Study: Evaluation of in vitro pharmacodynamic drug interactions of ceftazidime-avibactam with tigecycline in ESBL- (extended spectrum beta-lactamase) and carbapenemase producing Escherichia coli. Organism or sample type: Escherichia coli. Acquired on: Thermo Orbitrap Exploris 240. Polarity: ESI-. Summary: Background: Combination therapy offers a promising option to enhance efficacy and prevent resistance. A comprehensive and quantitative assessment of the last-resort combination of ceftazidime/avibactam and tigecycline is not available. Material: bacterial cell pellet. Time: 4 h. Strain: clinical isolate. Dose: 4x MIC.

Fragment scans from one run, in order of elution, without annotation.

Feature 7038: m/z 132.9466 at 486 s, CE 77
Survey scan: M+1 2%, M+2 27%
59.0139 100
78.0730 8
82.9749 7

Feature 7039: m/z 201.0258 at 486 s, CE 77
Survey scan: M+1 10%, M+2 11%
59.0140 100
139.1118 2
157.0361 7
201.0253 4

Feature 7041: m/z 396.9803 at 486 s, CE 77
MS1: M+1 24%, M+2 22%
59.0140 100
86.9233 21
113.0650 18
201.0266 69
300.3369 19

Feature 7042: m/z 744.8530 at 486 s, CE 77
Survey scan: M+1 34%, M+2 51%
82.7812 6
110.2080 5
156.9911 100

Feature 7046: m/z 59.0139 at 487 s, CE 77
59.0138 100

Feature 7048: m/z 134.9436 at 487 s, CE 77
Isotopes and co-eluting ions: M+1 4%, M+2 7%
45.6649 31
59.0141 100
77.7301 27

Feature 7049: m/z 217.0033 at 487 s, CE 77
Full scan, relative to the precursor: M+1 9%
59.0139 100
151.4132 3
174.9925 29
217.0036 6

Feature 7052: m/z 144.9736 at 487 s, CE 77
44.9983 100
48.2836 16
59.0140 64
62.9208 13
76.7950 15

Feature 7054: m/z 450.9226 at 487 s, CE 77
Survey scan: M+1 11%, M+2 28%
59.0139 100
156.9911 45

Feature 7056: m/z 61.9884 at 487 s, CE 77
45.9935 7
58.9759 1
61.9885 100

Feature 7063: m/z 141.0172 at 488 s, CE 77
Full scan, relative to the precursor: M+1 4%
59.0140 100

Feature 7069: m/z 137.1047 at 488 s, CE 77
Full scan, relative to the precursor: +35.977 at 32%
44.9755 6
45.1460 6
53.2874 6
137.1048 100

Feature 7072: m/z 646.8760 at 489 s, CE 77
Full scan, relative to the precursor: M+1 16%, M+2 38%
88.8632 4
131.0277 4
136.3768 4
156.9911 100

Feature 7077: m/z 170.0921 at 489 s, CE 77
43.0366 29
72.0096 60
90.1264 31
153.0657 100
170.0918 53

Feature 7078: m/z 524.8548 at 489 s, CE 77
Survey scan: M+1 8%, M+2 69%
59.0140 48
132.9470 100
248.1756 25
365.0797 29
380.0592 31
484.5224 25

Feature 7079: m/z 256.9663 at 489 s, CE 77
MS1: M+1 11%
59.0140 100
77.9517 15
89.9443 15
171.9910 14

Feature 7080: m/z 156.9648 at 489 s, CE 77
59.0140 100

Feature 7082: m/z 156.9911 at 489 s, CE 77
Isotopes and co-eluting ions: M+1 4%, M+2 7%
59.0140 100

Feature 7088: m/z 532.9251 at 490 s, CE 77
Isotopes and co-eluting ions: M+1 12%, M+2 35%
59.0140 100
141.0174 91
209.1873 28
214.1271 30
313.2688 28

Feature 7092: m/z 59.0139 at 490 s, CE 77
59.0140 100

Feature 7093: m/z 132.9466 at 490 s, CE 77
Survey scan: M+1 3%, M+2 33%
46.2031 16
58.2012 16
59.0138 100
59.1637 19
85.8171 17
99.2256 18

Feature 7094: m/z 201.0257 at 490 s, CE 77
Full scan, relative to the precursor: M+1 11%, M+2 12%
57.0704 1
59.0139 100
157.0349 6
201.0255 6

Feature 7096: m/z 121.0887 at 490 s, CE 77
65.8814 8
112.3990 7
121.0887 100

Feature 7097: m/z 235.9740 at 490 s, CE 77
59.0140 100
61.6395 8
63.3105 10
64.4103 8
82.5486 8
99.2960 9
144.9592 10

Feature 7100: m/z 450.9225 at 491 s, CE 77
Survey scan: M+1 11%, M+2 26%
56.9868 4
59.0140 100
156.9913 46
223.8853 4
315.3738 5

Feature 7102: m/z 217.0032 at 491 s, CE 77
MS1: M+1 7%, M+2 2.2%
59.0140 100
139.8478 2
174.9930 34
215.2760 3
217.0020 11

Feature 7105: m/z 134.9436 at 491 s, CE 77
59.0138 79
75.9492 61
92.0256 100

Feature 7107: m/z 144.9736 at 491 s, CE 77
42.6787 30
44.9984 100
45.3895 27
48.8899 26
55.8865 30
59.0140 75
59.4551 29
66.3937 29
75.5961 25
81.7783 31

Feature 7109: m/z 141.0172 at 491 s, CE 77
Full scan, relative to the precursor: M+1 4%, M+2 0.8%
59.0140 100

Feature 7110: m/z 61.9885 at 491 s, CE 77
45.9936 8
61.9885 100

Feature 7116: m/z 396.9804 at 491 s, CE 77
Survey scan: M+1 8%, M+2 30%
57.9847 39
59.0142 100
86.9268 46
97.1311 44
130.0757 39
155.0281 42
201.0265 81

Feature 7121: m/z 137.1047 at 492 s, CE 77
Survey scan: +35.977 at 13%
76.9705 4
137.1050 100

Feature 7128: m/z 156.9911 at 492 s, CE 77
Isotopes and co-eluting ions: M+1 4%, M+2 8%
59.0140 100

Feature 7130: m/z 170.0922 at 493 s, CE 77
43.2282 24
52.1506 24
72.0091 46
73.2761 21
153.0657 100
170.0922 84

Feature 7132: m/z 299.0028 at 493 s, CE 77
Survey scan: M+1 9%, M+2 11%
59.0139 100
62.4999 15
71.5880 20
86.6016 16
139.3867 19
201.0252 39
239.2671 17

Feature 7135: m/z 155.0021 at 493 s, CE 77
48.4049 87
48.9244 86
55.0920 100

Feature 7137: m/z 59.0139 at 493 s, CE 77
44.6110 21
59.0140 100

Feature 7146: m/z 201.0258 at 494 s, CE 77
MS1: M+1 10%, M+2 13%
59.0139 100
62.9176 1
157.0358 6
201.0259 7

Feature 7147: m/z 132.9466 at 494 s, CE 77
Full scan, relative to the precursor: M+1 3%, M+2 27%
49.8125 53
59.0141 100
64.6529 54
66.1952 54

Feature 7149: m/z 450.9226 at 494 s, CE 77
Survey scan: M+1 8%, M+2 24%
59.0139 100
156.9920 47
164.0697 17
393.1162 18
